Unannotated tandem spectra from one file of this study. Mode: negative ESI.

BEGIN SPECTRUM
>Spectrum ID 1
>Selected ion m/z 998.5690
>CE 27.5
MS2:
70.001;418
70.005;1000
214.890;231
305.747;270
386.765;261
END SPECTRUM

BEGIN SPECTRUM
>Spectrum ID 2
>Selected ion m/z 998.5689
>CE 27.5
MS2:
85.992;713
96.927;843
148.925;826
265.317;852
278.220;812
504.148;1000
587.850;873
736.130;841
751.599;974
END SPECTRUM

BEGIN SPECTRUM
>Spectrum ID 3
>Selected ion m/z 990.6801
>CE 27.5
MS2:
78.959;27
279.233;122
471.348;1000
472.351;112
504.309;189
END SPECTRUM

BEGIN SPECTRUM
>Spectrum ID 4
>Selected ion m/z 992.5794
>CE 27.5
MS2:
72.394;349
98.199;1000
101.661;361
171.508;403
268.282;460
273.947;422
333.524;397
433.566;402
647.975;386
END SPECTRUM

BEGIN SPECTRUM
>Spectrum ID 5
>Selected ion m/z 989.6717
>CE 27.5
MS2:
453.301;196
471.311;141
483.312;32
487.343;821
488.346;90
501.322;1000
502.325;105
END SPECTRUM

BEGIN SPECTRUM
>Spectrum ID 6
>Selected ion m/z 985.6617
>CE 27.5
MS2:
277.217;24
471.348;1000
472.351;102
END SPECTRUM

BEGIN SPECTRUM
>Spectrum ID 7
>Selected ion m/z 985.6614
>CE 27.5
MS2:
471.348;1000
472.351;106
END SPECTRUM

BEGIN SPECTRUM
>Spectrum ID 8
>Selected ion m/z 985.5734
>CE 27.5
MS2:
71.014;24
101.024;20
153.128;30
181.123;24
197.118;24
247.206;38
277.217;65
291.197;227
309.207;1000
310.210;67
397.135;110
415.146;37
END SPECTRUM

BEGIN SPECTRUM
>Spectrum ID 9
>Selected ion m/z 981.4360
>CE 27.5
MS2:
73.029;22
99.926;155
116.929;1000
117.019;36
117.929;38
END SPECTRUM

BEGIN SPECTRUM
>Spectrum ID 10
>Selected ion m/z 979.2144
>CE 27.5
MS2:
85.029;46
93.034;27
134.037;34
135.045;459
161.024;54
173.046;35
179.035;456
191.056;896
192.059;25
255.029;35
271.025;72
300.027;117
301.035;61
353.087;1000
354.091;57
463.088;156
515.119;71
END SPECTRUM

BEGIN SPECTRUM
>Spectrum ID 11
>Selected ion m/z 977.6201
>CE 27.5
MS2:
85.029;44
97.066;24
171.103;126
183.139;24
211.134;137
221.118;25
229.144;103
291.197;27
327.217;1000
328.221;58
END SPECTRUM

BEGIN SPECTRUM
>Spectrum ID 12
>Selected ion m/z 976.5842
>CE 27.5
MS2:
70.062;1000
70.066;634
455.501;402
923.201;442
END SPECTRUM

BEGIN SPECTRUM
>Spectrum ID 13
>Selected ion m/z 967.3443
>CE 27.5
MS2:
69.035;96
71.014;48
89.024;49
101.024;34
121.066;27
133.030;273
134.038;49
135.045;632
151.077;37
161.024;1000
162.028;32
179.035;410
191.056;66
331.119;27
375.129;88
447.093;24
537.161;702
538.164;74
END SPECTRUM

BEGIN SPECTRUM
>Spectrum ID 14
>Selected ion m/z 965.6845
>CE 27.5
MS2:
96.960;43
471.348;1000
472.351;105
965.684;973
END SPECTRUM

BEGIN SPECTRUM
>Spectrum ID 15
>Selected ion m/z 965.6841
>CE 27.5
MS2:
78.959;22
96.960;55
471.348;844
472.351;102
965.684;1000
END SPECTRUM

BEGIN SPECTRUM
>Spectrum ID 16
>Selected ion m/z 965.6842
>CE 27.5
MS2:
423.326;20
471.348;1000
472.351;101
965.684;903
END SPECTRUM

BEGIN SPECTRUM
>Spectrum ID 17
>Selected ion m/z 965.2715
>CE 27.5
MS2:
85.029;59
93.035;36
134.038;26
135.045;410
161.024;38
173.045;32
179.035;383
187.076;23
191.056;977
192.059;26
257.082;21
353.088;1000
354.091;61
515.119;70
END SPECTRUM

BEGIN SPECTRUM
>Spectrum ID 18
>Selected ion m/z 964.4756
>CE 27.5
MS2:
71.014;391
80.965;312
101.024;416
158.017;296
191.056;1000
209.118;482
286.060;281
293.211;358
309.208;318
397.134;416
END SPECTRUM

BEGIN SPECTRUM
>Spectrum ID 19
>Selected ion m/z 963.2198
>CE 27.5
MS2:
85.029;52
93.034;39
111.045;24
134.037;37
135.045;504
161.024;51
173.045;83
179.035;430
191.056;895
192.059;21
271.024;27
300.027;47
301.036;28
353.087;1000
354.091;63
447.093;55
515.119;105
END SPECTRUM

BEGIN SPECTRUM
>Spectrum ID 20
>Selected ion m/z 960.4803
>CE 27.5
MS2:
71.014;608
74.878;388
80.095;451
88.988;745
117.092;404
191.056;1000
235.082;428
236.902;425
293.212;795
294.215;880
321.909;380
383.254;464
397.132;524
448.407;428
473.447;449
490.197;400
END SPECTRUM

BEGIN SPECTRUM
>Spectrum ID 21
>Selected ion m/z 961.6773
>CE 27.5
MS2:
487.343;1000
488.346;118
END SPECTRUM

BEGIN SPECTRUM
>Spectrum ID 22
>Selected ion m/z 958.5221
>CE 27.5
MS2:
78.959;297
86.028;233
96.126;231
113.025;243
131.933;237
153.092;284
209.118;1000
210.121;368
289.181;428
305.175;708
307.192;726
407.080;271
556.319;286
958.526;499
END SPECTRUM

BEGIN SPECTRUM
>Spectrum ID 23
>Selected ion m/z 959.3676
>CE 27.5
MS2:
72.993;26
78.959;1000
85.029;34
88.988;82
93.035;23
96.970;48
152.996;71
191.056;125
209.118;64
227.035;45
283.134;53
353.139;40
371.149;36
735.278;34
767.304;96
927.341;78
959.367;210
END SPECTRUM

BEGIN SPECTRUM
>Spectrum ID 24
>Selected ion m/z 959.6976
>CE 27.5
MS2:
471.348;1000
472.351;122
END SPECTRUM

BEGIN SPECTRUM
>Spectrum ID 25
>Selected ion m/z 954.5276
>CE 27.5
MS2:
69.032;176
78.959;1000
116.928;342
182.983;177
191.057;200
203.931;181
255.233;253
589.206;191
END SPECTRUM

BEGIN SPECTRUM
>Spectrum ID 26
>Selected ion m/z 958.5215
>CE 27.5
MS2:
75.009;1000
78.959;605
88.988;734
90.954;456
142.944;632
209.119;668
220.199;706
562.515;565
587.216;544
829.216;594
891.176;587
917.033;587
END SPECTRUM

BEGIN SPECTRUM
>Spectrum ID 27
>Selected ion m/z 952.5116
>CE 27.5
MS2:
70.101;813
70.105;1000
120.838;533
133.825;435
186.140;438
207.100;485
293.210;931
294.213;586
304.321;554
905.404;504
END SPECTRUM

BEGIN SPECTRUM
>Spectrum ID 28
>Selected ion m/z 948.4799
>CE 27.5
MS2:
92.927;176
112.986;182
166.807;158
209.119;261
247.170;177
397.137;406
471.349;221
472.352;816
473.355;1000
474.358;678
475.361;335
494.506;180
END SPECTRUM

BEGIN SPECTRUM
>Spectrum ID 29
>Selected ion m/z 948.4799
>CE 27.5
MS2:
78.919;349
209.119;467
283.034;333
349.052;273
378.918;299
397.132;346
471.349;394
472.350;866
473.353;1000
474.355;907
475.356;400
END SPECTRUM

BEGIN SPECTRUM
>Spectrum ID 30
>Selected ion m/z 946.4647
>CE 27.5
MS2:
71.014;513
101.024;321
109.066;479
116.928;414
163.112;399
181.882;313
207.102;1000
208.105;539
209.118;400
210.122;366
225.111;405
226.116;281
277.216;628
278.219;636
397.134;424
769.971;376
886.475;827
END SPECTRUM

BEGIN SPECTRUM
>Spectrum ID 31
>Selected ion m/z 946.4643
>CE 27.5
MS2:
71.014;403
87.010;268
109.066;373
207.102;1000
208.106;395
277.216;553
278.221;643
315.191;276
379.305;332
397.136;368
399.139;457
464.363;316
522.741;316
774.931;317
886.478;937
END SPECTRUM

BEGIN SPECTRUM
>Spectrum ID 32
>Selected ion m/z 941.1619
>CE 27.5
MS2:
71.014;23
83.014;24
107.014;80
109.029;36
121.030;62
125.024;25
151.004;309
163.004;40
169.014;35
178.999;145
245.045;31
255.030;47
273.041;23
283.025;24
301.035;1000
302.038;57
477.067;700
478.069;68
END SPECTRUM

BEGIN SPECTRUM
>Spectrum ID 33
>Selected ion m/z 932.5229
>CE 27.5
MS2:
80.965;100
86.033;73
89.024;138
96.960;168
149.873;78
191.056;203
209.119;198
270.182;95
277.217;199
448.668;94
471.348;1000
472.355;480
615.299;107
END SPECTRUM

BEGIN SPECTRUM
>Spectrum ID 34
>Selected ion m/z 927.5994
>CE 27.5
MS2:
117.035;230
119.050;39
145.030;971
146.033;31
163.040;34
293.212;97
633.379;1000
634.383;170
END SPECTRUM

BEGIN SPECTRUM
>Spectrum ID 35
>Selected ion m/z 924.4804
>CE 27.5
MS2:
71.014;1000
113.024;505
650.199;526
863.474;674
864.502;738
END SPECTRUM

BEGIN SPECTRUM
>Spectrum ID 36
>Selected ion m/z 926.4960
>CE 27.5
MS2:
117.035;192
145.030;539
154.809;139
155.111;149
209.118;182
385.403;174
486.545;174
617.386;1000
618.389;439
834.087;169
858.890;168
END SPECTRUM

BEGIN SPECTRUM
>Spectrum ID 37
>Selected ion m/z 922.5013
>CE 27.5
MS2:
71.014;75
99.926;152
116.929;1000
209.118;103
223.134;110
224.138;117
255.231;107
286.971;60
305.176;107
307.190;76
323.187;121
576.091;63
624.255;79
END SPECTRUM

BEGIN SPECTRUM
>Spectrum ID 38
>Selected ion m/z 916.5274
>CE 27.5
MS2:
71.014;480
78.959;314
79.957;457
80.965;1000
96.960;753
224.746;286
225.009;370
265.147;680
351.681;338
471.347;543
END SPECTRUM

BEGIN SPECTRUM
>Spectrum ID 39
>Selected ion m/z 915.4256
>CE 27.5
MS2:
151.004;47
178.999;33
191.056;209
192.059;46
193.060;25
226.027;32
243.030;91
254.022;39
255.030;48
271.025;389
272.029;65
300.027;528
301.033;184
302.035;64
451.157;37
463.088;1000
464.091;195
465.094;94
END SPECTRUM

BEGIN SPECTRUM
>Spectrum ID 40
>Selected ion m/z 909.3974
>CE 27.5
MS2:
79.957;36
96.960;1000
161.024;78
323.077;40
487.343;36
811.426;63
END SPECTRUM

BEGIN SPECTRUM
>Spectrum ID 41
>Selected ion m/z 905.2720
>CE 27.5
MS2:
151.004;70
178.998;40
191.057;20
243.030;49
255.030;139
271.025;294
272.029;26
300.027;655
301.034;321
302.038;25
441.178;74
463.088;1000
464.090;90
END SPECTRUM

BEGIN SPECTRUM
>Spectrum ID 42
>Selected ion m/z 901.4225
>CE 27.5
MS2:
88.988;850
96.960;20
133.030;176
135.045;125
161.024;1000
162.028;34
179.035;108
203.035;29
323.077;549
324.079;38
487.343;451
488.346;57
811.427;838
812.430;207
END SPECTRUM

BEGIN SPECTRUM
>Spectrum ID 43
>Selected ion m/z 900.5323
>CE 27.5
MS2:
71.014;335
78.959;256
79.957;251
80.894;168
80.965;1000
139.122;199
189.187;237
196.012;221
277.218;345
278.221;261
336.044;197
642.962;266
END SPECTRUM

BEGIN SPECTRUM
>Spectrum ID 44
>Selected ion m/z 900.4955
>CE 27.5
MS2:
68.797;479
70.490;544
71.412;1000
106.775;572
136.014;491
147.068;623
162.483;505
695.958;670
END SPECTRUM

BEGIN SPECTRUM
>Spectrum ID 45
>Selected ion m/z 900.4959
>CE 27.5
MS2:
62.985;352
71.014;307
78.959;436
79.957;396
79.993;243
80.965;1000
87.964;228
116.929;278
191.055;337
197.118;279
397.137;299
END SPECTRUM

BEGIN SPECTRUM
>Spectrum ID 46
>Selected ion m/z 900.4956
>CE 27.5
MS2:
62.985;285
71.014;524
78.919;164
78.959;438
79.957;506
80.965;1000
94.981;222
171.103;160
191.056;425
225.006;284
225.112;212
257.021;156
275.003;160
277.218;171
397.133;260
541.883;174
558.579;177
815.387;354
END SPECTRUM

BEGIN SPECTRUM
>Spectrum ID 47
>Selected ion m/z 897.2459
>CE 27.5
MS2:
85.029;81
87.009;22
93.035;48
173.046;23
187.076;123
191.056;1000
192.059;34
215.071;24
255.029;26
257.082;132
271.025;43
275.093;26
300.027;101
301.034;84
447.093;165
448.097;25
449.145;323
450.149;39
END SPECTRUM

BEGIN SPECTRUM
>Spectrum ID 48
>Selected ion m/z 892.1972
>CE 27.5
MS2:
151.004;68
178.998;29
191.056;48
243.030;53
255.030;152
271.025;307
272.029;27
300.027;656
301.035;384
302.039;25
433.077;1000
434.081;104
458.113;22
END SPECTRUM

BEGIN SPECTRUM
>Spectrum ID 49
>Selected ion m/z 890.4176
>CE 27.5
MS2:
61.988;102
125.024;51
133.029;165
135.045;109
161.024;1000
162.028;37
169.014;58
179.035;115
191.056;68
323.077;507
324.081;41
453.299;38
485.327;95
503.338;337
504.341;46
721.110;31
827.422;726
828.425;161
END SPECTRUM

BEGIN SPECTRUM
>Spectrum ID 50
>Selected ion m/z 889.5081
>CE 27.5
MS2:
61.988;465
101.024;140
116.929;293
191.057;141
197.118;210
209.118;399
253.093;340
291.194;253
293.212;1000
309.207;168
316.235;151
341.234;812
455.834;142
471.349;395
577.328;180
707.566;150
793.985;156
889.506;505
END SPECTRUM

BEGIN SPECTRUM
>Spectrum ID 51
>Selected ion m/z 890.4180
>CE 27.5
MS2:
61.988;98
133.030;198
135.045;133
161.024;1000
162.028;42
179.035;101
203.035;25
323.077;520
324.080;34
485.327;128
503.337;261
504.343;38
827.422;753
828.425;167
END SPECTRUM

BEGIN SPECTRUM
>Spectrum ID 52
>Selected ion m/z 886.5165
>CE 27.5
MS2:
61.988;1000
END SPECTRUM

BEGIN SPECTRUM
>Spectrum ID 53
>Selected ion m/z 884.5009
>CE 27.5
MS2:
61.988;1000
END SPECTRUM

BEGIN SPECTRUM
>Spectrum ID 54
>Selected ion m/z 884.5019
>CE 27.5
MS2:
61.988;1000
END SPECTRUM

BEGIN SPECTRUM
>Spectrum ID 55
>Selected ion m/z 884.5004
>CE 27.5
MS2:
61.988;1000
END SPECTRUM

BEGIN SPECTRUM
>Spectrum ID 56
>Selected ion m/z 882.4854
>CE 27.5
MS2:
61.988;1000
END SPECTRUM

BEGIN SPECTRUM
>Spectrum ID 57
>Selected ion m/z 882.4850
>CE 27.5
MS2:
61.988;1000
277.217;21
END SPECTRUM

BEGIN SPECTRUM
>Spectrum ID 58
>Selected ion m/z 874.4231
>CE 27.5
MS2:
61.988;109
133.030;204
135.045;112
161.024;1000
162.028;40
179.035;106
203.035;28
323.077;533
324.080;50
487.343;414
488.346;72
811.427;591
812.431;167
END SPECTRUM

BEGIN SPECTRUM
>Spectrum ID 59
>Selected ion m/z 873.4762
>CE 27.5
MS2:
61.988;567
68.996;265
108.957;121
114.935;242
116.929;583
124.952;144
197.118;586
253.094;242
291.198;182
309.207;1000
311.228;136
453.658;165
529.114;136
545.301;210
781.409;156
873.471;368
END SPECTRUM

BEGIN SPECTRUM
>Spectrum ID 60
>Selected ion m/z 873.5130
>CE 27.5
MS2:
61.988;1000
78.959;133
96.961;106
106.887;99
116.929;152
136.835;111
140.821;102
199.195;111
235.082;248
253.092;168
277.216;943
341.232;733
589.272;128
873.505;312
END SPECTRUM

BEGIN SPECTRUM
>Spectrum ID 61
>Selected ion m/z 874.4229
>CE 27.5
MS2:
61.988;134
133.030;180
135.045;126
161.024;1000
162.028;31
179.035;106
191.056;28
323.077;469
324.081;26
487.343;321
488.346;44
811.427;554
812.431;149
END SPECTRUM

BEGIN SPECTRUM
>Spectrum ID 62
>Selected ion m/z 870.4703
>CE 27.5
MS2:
61.988;1000
END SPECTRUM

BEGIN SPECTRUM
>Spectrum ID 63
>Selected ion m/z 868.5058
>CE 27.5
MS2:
61.988;1000
END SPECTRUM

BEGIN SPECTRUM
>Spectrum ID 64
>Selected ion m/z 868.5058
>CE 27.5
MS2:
61.988;1000
END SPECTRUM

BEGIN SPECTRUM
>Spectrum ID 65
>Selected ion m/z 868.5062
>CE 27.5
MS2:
61.988;1000
END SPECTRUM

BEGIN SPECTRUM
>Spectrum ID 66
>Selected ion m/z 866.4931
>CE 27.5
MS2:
61.988;1000
79.957;26
80.965;110
225.007;27
866.500;125
END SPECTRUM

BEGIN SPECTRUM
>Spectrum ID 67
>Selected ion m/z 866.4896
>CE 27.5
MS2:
61.988;1000
END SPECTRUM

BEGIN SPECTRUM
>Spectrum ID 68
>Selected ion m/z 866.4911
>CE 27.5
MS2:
61.988;1000
80.965;40
866.503;39
END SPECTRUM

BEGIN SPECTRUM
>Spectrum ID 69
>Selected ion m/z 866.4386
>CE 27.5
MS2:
61.988;1000
END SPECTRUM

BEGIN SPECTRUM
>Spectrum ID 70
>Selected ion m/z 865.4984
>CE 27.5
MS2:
61.988;414
71.014;78
78.986;72
79.957;221
80.965;863
87.009;32
94.981;194
101.024;27
106.981;44
122.976;46
125.024;39
134.976;76
148.991;92
152.986;85
164.986;166
206.997;41
225.007;262
865.498;1000
END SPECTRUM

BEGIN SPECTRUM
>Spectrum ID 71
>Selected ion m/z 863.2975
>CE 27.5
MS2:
85.029;62
93.035;37
191.056;1000
192.060;33
337.093;251
338.096;24
END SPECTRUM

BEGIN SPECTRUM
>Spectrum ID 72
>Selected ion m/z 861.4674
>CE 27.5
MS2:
71.014;93
78.986;70
79.957;341
80.965;1000
85.029;40
94.981;205
106.981;44
122.976;49
125.025;47
134.976;70
148.991;71
152.986;57
164.986;157
206.997;46
225.007;255
815.426;97
843.455;76
861.467;758
END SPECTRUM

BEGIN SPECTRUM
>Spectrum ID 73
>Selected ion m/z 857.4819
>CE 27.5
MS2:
61.988;47
71.014;32
96.960;39
99.926;107
101.024;27
116.929;1000
117.019;26
117.929;56
191.057;36
197.118;178
198.121;35
241.108;134
253.093;37
277.217;45
293.213;63
307.191;34
309.207;49
857.485;47
END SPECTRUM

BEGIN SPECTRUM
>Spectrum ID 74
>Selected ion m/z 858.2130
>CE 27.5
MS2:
71.014;25
89.024;23
91.019;102
93.035;231
112.041;34
119.014;37
121.030;115
137.024;407
151.040;1000
152.043;42
191.056;61
234.060;41
278.049;31
281.066;158
296.060;33
323.077;85
458.112;200
666.118;28
END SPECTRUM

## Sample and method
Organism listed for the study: Nyssa sinensis
Instrument: Q Exactive
Data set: Reference metabolome of Nyssa sinensis, several tissues, redundant spectra removed
